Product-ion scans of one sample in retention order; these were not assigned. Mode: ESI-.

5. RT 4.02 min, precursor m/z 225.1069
strong (>30%): 137.0346 225.1067
medium (5-30%): 152.0452 182.1006
weak (<5%): 107.0362 122.0230 152.0570 207.0960

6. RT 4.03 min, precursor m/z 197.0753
strong (>30%): 197.0752
medium (5-30%): 122.0236 137.0346 153.0517 153.0633 154.0692 178.0249
weak (<5%): 107.0358 108.0205 129.0545 150.0184 150.0740 178.0585 179.0651

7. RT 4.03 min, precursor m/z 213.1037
strong (>30%): 137.0345 213.1035
medium (5-30%): 153.0517 169.0911 170.0974
weak (<5%): 107.0364 122.0234 138.0408 148.0604 150.0181 166.1025 194.0867 195.0929

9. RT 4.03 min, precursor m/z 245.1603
strong (>30%): 245.1603
medium (5-30%): 137.0345 153.0516
weak (<5%): 93.9442 122.0233 138.0406 150.0184 154.0691 155.0754 178.0250 201.1479 202.1538

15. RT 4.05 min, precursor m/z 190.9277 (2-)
strong (>30%): 102.9475
medium (5-30%): 58.9577 146.9376
weak (<5%): 87.9240

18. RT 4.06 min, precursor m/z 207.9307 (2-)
strong (>30%): 87.9241 103.9190
medium (5-30%): 61.9871 88.9319 104.9270 105.9348 106.9425 118.9426 123.9453 137.0346 145.9303 152.0452 165.0660 179.9355

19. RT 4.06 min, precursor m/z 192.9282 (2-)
strong (>30%): 90.9323 102.9323 146.9222
medium (5-30%): 89.9246 130.9386
weak (<5%): 105.9192

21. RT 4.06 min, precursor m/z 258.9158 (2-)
strong (>30%): 102.9476 146.9376
medium (5-30%): 190.9278
weak (<5%): 58.9577 99.9246 100.9244 112.9844 214.8652

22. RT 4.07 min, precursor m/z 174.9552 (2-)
strong (>30%): 146.9600
medium (5-30%): 116.9274 118.9650 174.9556
weak (<5%): 99.9246

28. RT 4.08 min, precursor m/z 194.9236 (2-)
strong (>30%): 92.9277 104.9278
medium (5-30%): 91.9196 96.9587 132.9334 148.9177
weak (<5%): 90.9324 107.9148

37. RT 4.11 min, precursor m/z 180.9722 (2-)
strong (>30%): 112.9844
medium (5-30%): 68.9944 86.9849 92.9188 92.9925 136.9086 136.9823 180.9719
weak (<5%): 104.2339 133.8899

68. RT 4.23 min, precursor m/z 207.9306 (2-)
strong (>30%): 87.9241 103.9190
medium (5-30%): 88.9318 104.9267 105.9345 106.9423 118.9423 123.9451 145.9293 179.9354
weak (<5%): 90.9472 101.9393 137.0341 165.0655

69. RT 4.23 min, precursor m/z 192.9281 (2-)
strong (>30%): 90.9323 102.9322 146.9222
medium (5-30%): 89.9245 130.9389
weak (<5%): 105.9194

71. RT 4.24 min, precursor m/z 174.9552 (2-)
strong (>30%): 146.9600
medium (5-30%): 118.9650 174.9551

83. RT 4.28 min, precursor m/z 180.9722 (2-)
strong (>30%): 112.9844
medium (5-30%): 68.9946 86.9852 92.9926 136.9825 180.9721
weak (<5%): 92.9188 136.9085

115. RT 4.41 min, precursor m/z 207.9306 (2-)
strong (>30%): 87.9240 103.9189
medium (5-30%): 88.9317 104.9265 105.9348 106.9426 118.9425 123.9451 145.9295 179.9355
weak (<5%): 90.9477

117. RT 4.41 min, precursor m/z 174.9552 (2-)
strong (>30%): 146.9600
medium (5-30%): 118.9650 174.9551

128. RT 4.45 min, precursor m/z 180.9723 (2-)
strong (>30%): 112.9844
medium (5-30%): 68.9944 86.9850 92.9186 92.9924 136.9824 180.9725

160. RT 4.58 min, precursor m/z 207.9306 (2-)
strong (>30%): 87.9240 103.9190
medium (5-30%): 88.9320 104.9267 105.9345 106.9423 118.9426 123.9452 179.9351
weak (<5%): 137.0342 162.9319

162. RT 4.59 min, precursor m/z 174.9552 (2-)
strong (>30%): 146.9600
medium (5-30%): 118.9650 174.9552

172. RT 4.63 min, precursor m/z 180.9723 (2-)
strong (>30%): 112.9844
medium (5-30%): 68.9944 86.9849 92.9927 136.9825 180.9718
weak (<5%): 92.9183 152.9163

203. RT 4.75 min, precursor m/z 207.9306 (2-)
strong (>30%): 87.9240 103.9189
medium (5-30%): 88.9316 104.9267 105.9344 106.9421 118.9423 123.9454 179.9352
weak (<5%): 152.0450 173.8610

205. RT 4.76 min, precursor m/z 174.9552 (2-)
strong (>30%): 146.9601
medium (5-30%): 118.9650 174.9551

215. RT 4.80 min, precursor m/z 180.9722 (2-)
strong (>30%): 112.9844
medium (5-30%): 68.9944 86.9847 92.9924 136.9826 180.9721
weak (<5%): 83.0238 92.9187

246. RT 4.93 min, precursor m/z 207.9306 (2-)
strong (>30%): 87.9241 103.9190
medium (5-30%): 88.9321 104.9268 105.9348 106.9421 118.9424 123.9451 179.9352
weak (<5%): 68.3142 97.1421 101.9392 125.8738 145.9304

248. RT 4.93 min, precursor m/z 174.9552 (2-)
strong (>30%): 146.9601
medium (5-30%): 118.9650 174.9552

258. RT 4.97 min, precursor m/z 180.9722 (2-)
strong (>30%): 112.9844
medium (5-30%): 68.9944 86.9849 92.9924 136.9825 180.9717

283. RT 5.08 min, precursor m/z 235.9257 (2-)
strong (>30%): 87.9241 102.9475 103.9190 146.9376
medium (5-30%): 88.9318 90.9475 101.9396 105.9349 106.9426 145.9296 164.9299 190.9269
weak (<5%): 104.9277 137.6768

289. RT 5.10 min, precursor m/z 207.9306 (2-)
strong (>30%): 87.9241 103.9190
medium (5-30%): 88.9317 104.9265 105.9344 123.9454 179.9355
weak (<5%): 76.2143 90.9475 106.9424 118.9426 143.0934 145.9293

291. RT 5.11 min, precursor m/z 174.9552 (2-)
strong (>30%): 146.9601
medium (5-30%): 118.9651 174.9551

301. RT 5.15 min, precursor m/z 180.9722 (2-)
strong (>30%): 112.9844
medium (5-30%): 68.9947 86.9852 92.9927 136.9824 180.9727

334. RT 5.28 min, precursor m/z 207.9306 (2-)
strong (>30%): 87.9240 103.9190
medium (5-30%): 104.9265 105.9346 106.9424 123.9449 145.9294 179.9354
weak (<5%): 88.9319 118.9421 137.0345 166.0612 181.0642 220.2166

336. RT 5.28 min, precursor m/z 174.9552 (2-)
strong (>30%): 146.9601
medium (5-30%): 118.9650 174.9553

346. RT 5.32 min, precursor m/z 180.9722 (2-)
strong (>30%): 112.9844
medium (5-30%): 68.9946 86.9848 92.9922 136.9826 180.9723
weak (<5%): 92.9184

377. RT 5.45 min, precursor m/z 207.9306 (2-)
strong (>30%): 87.9240 103.9189
medium (5-30%): 88.9317 104.9264 105.9344 106.9423 118.9424 123.9446 179.9355
weak (<5%): 70.7363 109.3257 186.2800 210.2974 220.2314

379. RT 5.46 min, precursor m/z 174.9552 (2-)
strong (>30%): 146.9600
medium (5-30%): 118.9650 174.9552

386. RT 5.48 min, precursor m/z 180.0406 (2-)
strong (>30%): 137.0345 180.0406
medium (5-30%): 107.0367 112.9843 122.0235 150.0187 178.0252

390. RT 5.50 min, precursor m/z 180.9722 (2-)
strong (>30%): 112.9844
medium (5-30%): 68.9944 86.9850 92.9926 136.9824 138.0387 180.9726
weak (<5%): 92.9187 137.0340

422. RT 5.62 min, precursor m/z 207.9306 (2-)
strong (>30%): 87.9240 103.9189 179.9358
medium (5-30%): 88.9317 104.9268 105.9345 106.9422 123.9449 137.0339 211.1978
weak (<5%): 100.2003 101.9386 107.7921 117.6734

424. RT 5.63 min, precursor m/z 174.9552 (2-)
strong (>30%): 146.9601
medium (5-30%): 118.9650 174.9552

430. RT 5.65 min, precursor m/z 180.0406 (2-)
strong (>30%): 137.0344 180.0406
medium (5-30%): 112.9840 122.0232 150.0181 178.0248
weak (<5%): 107.0363

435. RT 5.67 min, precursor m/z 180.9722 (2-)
strong (>30%): 112.9844 136.9824
medium (5-30%): 68.9946 86.9851 92.9927 180.9725
weak (<5%): 138.0381

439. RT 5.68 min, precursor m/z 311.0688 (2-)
strong (>30%): 68.9945 112.9844

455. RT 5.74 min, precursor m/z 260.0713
strong (>30%): 61.9871
medium (5-30%): 196.0676
weak (<5%): 50.0580 107.9096 111.8663 156.1713 207.1601

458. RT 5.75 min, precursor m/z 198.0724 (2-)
strong (>30%): 123.0270 137.0346 138.0382 151.0222 153.0513 154.0551 154.0677 155.0727 179.0291
medium (5-30%): 122.0233 150.0186 151.0775 179.0618 180.0686

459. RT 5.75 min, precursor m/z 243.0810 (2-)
strong (>30%): 197.0750
medium (5-30%): 79.9819 83.4511 95.0088 104.2415 119.4554 119.9031

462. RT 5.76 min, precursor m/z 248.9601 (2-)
strong (>30%): 112.9843
medium (5-30%): 68.9944 154.9725
weak (<5%): 192.9284

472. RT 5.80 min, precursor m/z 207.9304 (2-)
strong (>30%): 87.9240 103.9189
medium (5-30%): 88.9317 104.9267 105.9344 106.9422 118.9429 123.9445 145.9291 179.9351 199.1050
weak (<5%): 64.4971 89.4793 94.7094

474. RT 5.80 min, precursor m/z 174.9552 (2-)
strong (>30%): 146.9600
medium (5-30%): 118.9650 174.9553

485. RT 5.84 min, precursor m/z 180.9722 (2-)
strong (>30%): 112.9845
medium (5-30%): 68.9945 86.9850 92.9925 136.9825 180.9720
weak (<5%): 65.3671 152.9168

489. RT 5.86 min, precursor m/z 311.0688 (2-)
strong (>30%): 68.9944 112.9843
medium (5-30%): 51.1415 56.9482 63.2465 66.8283 72.8224 78.5050 91.4439 92.4729 96.7843 105.4736

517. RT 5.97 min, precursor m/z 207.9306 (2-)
strong (>30%): 87.9240 103.9190
medium (5-30%): 88.9321 104.9268 105.9347 118.9426 123.9451 179.9356
weak (<5%): 61.3021 61.6031 93.2609 106.9427 107.8686 161.8557

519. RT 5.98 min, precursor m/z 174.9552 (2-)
strong (>30%): 146.9601
medium (5-30%): 118.9650 174.9552

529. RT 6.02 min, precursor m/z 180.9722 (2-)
strong (>30%): 112.9843
medium (5-30%): 68.9946 86.9853 92.9929 136.9825 180.9723
weak (<5%): 65.3669 92.9189

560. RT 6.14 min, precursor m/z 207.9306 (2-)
strong (>30%): 87.9240 103.9189
medium (5-30%): 88.9319 104.9267 105.9348 117.6724 118.9426 123.9453 179.9352
weak (<5%): 74.6602 79.6782 80.1009 106.9419 108.9143

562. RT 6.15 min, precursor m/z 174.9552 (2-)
strong (>30%): 146.9601
medium (5-30%): 118.9650 174.9553

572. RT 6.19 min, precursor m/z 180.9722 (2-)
strong (>30%): 112.9844
medium (5-30%): 68.9946 86.9850 92.9927 136.9823 180.9723
weak (<5%): 92.9184

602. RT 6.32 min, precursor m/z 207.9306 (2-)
strong (>30%): 87.9241 103.9190
medium (5-30%): 88.9315 104.9268 105.9344 106.9424 123.9448 179.1767 179.9355
weak (<5%): 64.3467 77.9070 99.0381 137.0345 141.3852

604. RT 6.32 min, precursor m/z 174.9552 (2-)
strong (>30%): 146.9600
medium (5-30%): 118.9650 174.9551

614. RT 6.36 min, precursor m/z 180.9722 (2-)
strong (>30%): 112.9844
medium (5-30%): 68.9945 86.9850 92.9923 136.9825 180.9722
weak (<5%): 65.3708

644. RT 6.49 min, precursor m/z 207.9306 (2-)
strong (>30%): 87.9241 103.9188
medium (5-30%): 88.9320 104.9268 105.9345 118.9425 123.9449 179.9355
weak (<5%): 55.7396 74.0974 74.6197 90.6929

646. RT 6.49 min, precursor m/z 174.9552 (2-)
strong (>30%): 146.9601
medium (5-30%): 118.9650 174.9553

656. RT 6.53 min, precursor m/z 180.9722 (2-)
strong (>30%): 112.9844
medium (5-30%): 68.9946 86.9852 92.9924 136.9825 180.9728

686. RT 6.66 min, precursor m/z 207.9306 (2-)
strong (>30%): 87.9241 103.9190 179.9358
medium (5-30%): 104.9267 105.9350 106.9430 118.9424 123.9455 163.9854
weak (<5%): 51.4997 57.1550 62.8889 67.3501 128.8323

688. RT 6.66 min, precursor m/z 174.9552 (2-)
strong (>30%): 146.9601
medium (5-30%): 118.9650 174.9553

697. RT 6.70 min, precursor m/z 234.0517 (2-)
strong (>30%): 98.0235 234.0516
medium (5-30%): 137.0348
weak (<5%): 191.0451

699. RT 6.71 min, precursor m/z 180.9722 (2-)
strong (>30%): 112.9843 136.9824
medium (5-30%): 86.9851 92.9924 180.9719
weak (<5%): 68.9944

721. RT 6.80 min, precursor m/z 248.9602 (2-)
strong (>30%): 112.9844
medium (5-30%): 68.9945 154.9726
weak (<5%): 152.9765

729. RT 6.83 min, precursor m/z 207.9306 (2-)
strong (>30%): 87.9241 103.9190
medium (5-30%): 88.9317 92.9751 104.9265 105.9346 106.9422 117.6765 123.9456 179.9357
weak (<5%): 150.3289

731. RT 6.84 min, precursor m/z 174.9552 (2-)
strong (>30%): 146.9600
medium (5-30%): 118.9651 174.9549

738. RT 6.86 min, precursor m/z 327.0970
strong (>30%): 68.9944 112.9844
weak (<5%): 57.0885 66.9639 112.1416 262.7642

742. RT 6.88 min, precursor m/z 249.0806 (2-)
strong (>30%): 112.9843 213.1035
medium (5-30%): 137.0342 154.9727 170.0973
weak (<5%): 153.0518

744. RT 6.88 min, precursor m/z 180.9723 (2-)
strong (>30%): 112.9843
medium (5-30%): 86.9851 92.9924 136.9827
weak (<5%): 65.3689 68.9943 180.9724

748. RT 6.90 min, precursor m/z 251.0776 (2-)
strong (>30%): 213.1037
medium (5-30%): 170.0969
weak (<5%): 56.0058 65.6403 68.3070 75.3096 137.0352 173.3180 211.7781

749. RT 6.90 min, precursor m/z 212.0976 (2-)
strong (>30%): 137.0345 212.0973
medium (5-30%): 153.0517 168.0848 169.0911
weak (<5%): 107.0364 122.0235 138.0408 152.0450 165.0958 170.0975 178.0249 194.0868

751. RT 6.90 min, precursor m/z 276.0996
strong (>30%): 61.9871
medium (5-30%): 212.0963

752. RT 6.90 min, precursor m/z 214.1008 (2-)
strong (>30%): 137.0346 138.0384 154.0555 170.0953 171.1008
medium (5-30%): 139.0443 153.0512 167.1055 169.0913 195.0891 196.0965
weak (<5%): 108.0401 123.0271 179.0290

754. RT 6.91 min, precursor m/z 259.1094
strong (>30%): 213.1036
medium (5-30%): 96.9753 99.8793 233.9052

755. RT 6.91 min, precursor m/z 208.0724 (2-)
strong (>30%): 137.0345 165.0659 208.0721
medium (5-30%): 152.0455
weak (<5%): 107.0366 122.0241 161.0710 190.0607

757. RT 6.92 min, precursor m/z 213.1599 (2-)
strong (>30%): 137.0345 153.0518 170.0973
medium (5-30%): 122.0235 138.0405 169.0909 195.0923
weak (<5%): 150.0184 166.1017

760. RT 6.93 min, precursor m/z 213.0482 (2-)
strong (>30%): 137.0345 153.0517 169.0911 170.0974
medium (5-30%): 107.0360 122.0231 138.0408
weak (<5%): 150.0190 166.1021 194.0863 195.0927

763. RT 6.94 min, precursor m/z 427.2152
strong (>30%): 213.1033
medium (5-30%): 73.2480 83.4522 85.2425 91.8320 162.3027 360.5536

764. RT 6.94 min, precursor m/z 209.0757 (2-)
strong (>30%): 166.0695 209.0755
medium (5-30%): 137.0344 138.0382 152.0452 153.0494 165.0665
weak (<5%): 91.4919 96.7607 123.0272 162.0745 173.8060 191.0645

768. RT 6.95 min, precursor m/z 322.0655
strong (>30%): 68.9945 112.9843
weak (<5%): 61.9434 120.0125 121.1405 168.8131 205.9809

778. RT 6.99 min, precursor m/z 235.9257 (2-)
strong (>30%): 87.9240 102.9476 103.9189 146.9375
medium (5-30%): 88.9318 90.9472 101.9394 105.9350 106.9423 145.9294 164.9301 190.9271
weak (<5%): 123.9445 215.3058

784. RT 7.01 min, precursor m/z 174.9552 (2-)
strong (>30%): 146.9601
medium (5-30%): 118.9650 174.9551

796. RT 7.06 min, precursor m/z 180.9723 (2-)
strong (>30%): 112.9844
medium (5-30%): 68.9943 86.9850 92.9922 136.9826 180.9723

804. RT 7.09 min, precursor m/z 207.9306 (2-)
strong (>30%): 87.9241 103.9190 137.0346 165.0660
medium (5-30%): 88.9317 104.9267 105.9346 122.0237 123.9451 152.0456 179.9358
weak (<5%): 97.1298 110.8030 117.6747

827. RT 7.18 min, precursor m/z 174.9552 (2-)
strong (>30%): 146.9601
medium (5-30%): 118.9651 174.9552

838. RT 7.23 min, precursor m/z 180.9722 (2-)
strong (>30%): 112.9844
medium (5-30%): 68.9945 86.9850 92.9924 136.9824 180.9722

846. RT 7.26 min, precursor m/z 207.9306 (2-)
strong (>30%): 87.9241 103.9190
medium (5-30%): 88.9319 104.9266 105.9350 106.9425 123.9452 137.0343 145.9297 152.0466 165.0652 179.9346 197.5305

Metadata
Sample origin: Homo sapiens
Instrument: Thermo Q Exactive HF hybrid Orbitrap
Run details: material: stool; method: reversed phase C18, negative mode, targeted PRM, derivatized SCFA; time: infancy; clinical group: no peanut allergy; treatment: control_infant; chromatography: Reversed phase; Acquity BEH C18 (150 x 2mm, 1.7um)
Study: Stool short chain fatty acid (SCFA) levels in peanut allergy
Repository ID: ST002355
